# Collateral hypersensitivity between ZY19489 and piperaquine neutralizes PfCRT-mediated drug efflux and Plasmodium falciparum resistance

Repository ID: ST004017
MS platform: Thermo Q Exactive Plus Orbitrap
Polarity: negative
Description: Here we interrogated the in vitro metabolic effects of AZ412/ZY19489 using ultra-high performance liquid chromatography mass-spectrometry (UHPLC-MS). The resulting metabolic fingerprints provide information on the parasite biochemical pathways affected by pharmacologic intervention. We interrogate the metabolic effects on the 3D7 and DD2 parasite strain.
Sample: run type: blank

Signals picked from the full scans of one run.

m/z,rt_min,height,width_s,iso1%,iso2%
596.500,19.59,7.8e4,2,-,-
336.255,19.59,7.7e4,5,-,-
539.407,19.59,7.6e4,3,-,-
499.412,19.59,7.5e4,4,-,-
393.271,19.59,7.4e4,3,-,-
426.298,19.59,6.8e4,4,-,-
271.203,19.59,6.7e4,3,-,-
647.538,19.60,3.3e5,4,31,-
592.543,19.60,3.2e5,3,40,-
609.522,19.60,3.0e5,6,40,-
625.517,19.60,2.6e5,5,40,-
422.295,19.60,2.6e5,6,-,-
431.335,19.60,2.5e5,6,-,-
367.303,19.60,2.1e5,3,-,-
611.538,19.60,1.6e5,5,-,-
544.287,19.60,1.5e5,6,-,-
326.315,19.60,1.4e5,6,-,-
583.506,19.60,1.2e5,3,-,-
633.496,19.60,9.3e4,2,-,-
362.284,19.60,9.2e4,3,-,-
406.243,19.60,8.0e4,8,-,-
543.291,19.60,7.5e4,4,-,-
721.550,19.61,1.9e5,5,-,-
607.506,19.61,1.3e5,5,-,-
709.513,19.61,9.1e4,3,-,-
723.565,19.62,3.3e5,7,43,-
386.328,19.62,2.4e5,5,-,-
716.535,19.62,1.8e5,4,45,-
624.460,19.62,1.7e5,4,-,-
663.470,19.62,1.3e5,8,-,-
707.496,19.62,8.9e4,4,-,-
485.432,19.62,8.7e4,4,-,-
402.265,19.62,7.0e4,3,-,-
408.310,19.63,4.7e5,7,21,-
666.471,19.63,4.5e5,5,41,-
501.277,19.63,4.3e5,6,24,-
430.256,19.63,4.2e5,5,-,-
652.492,19.63,4.1e5,5,34,-
313.214,19.63,3.8e5,11,16,-
757.510,19.63,3.4e5,4,34,-
690.507,19.63,3.1e5,4,-,-
576.402,19.63,3.0e5,5,43,-
500.281,19.63,2.9e5,6,-,-
668.486,19.63,2.8e5,5,39,-
716.557,19.63,2.6e5,4,30,-
398.210,19.63,2.5e5,7,-,-
637.454,19.63,2.3e5,6,36,-
649.554,19.63,2.0e5,5,-,-
719.534,19.63,1.9e5,5,-,-
665.523,19.63,1.8e5,3,-,-
545.283,19.63,1.8e5,6,-,-
634.481,19.63,1.7e5,5,-,-
688.492,19.63,1.7e5,5,-,-
543.224,19.63,1.5e5,4,-,-
675.603,19.63,1.3e5,5,-,-
384.195,19.63,1.3e5,6,-,-
527.479,19.63,1.3e5,2,-,-
675.533,19.63,1.3e5,4,-,-
648.460,19.63,1.3e5,6,-,-
403.237,19.63,1.3e5,6,-,-
487.301,19.63,1.2e5,5,-,-
694.575,19.63,1.2e5,3,-,-
662.475,19.63,1.1e5,3,-,-
664.455,19.63,1.1e5,6,-,-
692.487,19.63,1.1e5,3,-,-
565.207,19.63,1.1e5,4,-,-
555.475,19.63,1.1e5,4,-,-
596.428,19.63,1.0e5,4,-,-
680.486,19.63,9.8e4,4,-,-
431.273,19.63,9.8e4,3,-,-
371.327,19.63,8.7e4,6,-,-
356.318,19.63,8.7e4,4,-,-
739.560,19.63,8.3e4,5,-,-
594.413,19.63,8.2e4,5,-,-
429.278,19.63,8.0e4,4,-,-
422.274,19.63,7.5e4,3,-,-
748.511,19.63,6.1e4,2,-,-
338.234,19.64,3.3e5,43,22,-
471.292,19.64,3.3e5,6,-,-
336.291,19.64,2.7e5,5,-,-
568.433,19.64,1.7e5,4,-,-
593.527,19.64,1.2e5,5,-,-
718.504,19.64,1.2e5,5,-,-
299.270,19.64,1.1e5,6,-,-
595.506,19.64,1.1e5,6,-,-
663.507,19.64,1.1e5,2,-,-
772.549,19.64,8.4e4,3,-,-
449.264,19.65,4.5e5,6,24,-
425.230,19.65,9.2e4,4,-,-
400.207,19.65,9.2e4,5,-,-
707.533,19.65,8.6e4,3,-,-
331.261,19.65,8.1e4,3,-,-
714.508,19.65,7.3e4,4,-,-
749.544,19.65,6.5e4,2,-,-
703.539,19.66,5.1e5,5,47,-
260.187,19.66,3.2e5,5,-,-
636.460,19.66,2.3e5,5,-,-
665.486,19.66,1.2e5,4,-,-
691.502,19.66,1.1e5,4,-,-
274.182,19.66,9.4e4,4,-,-
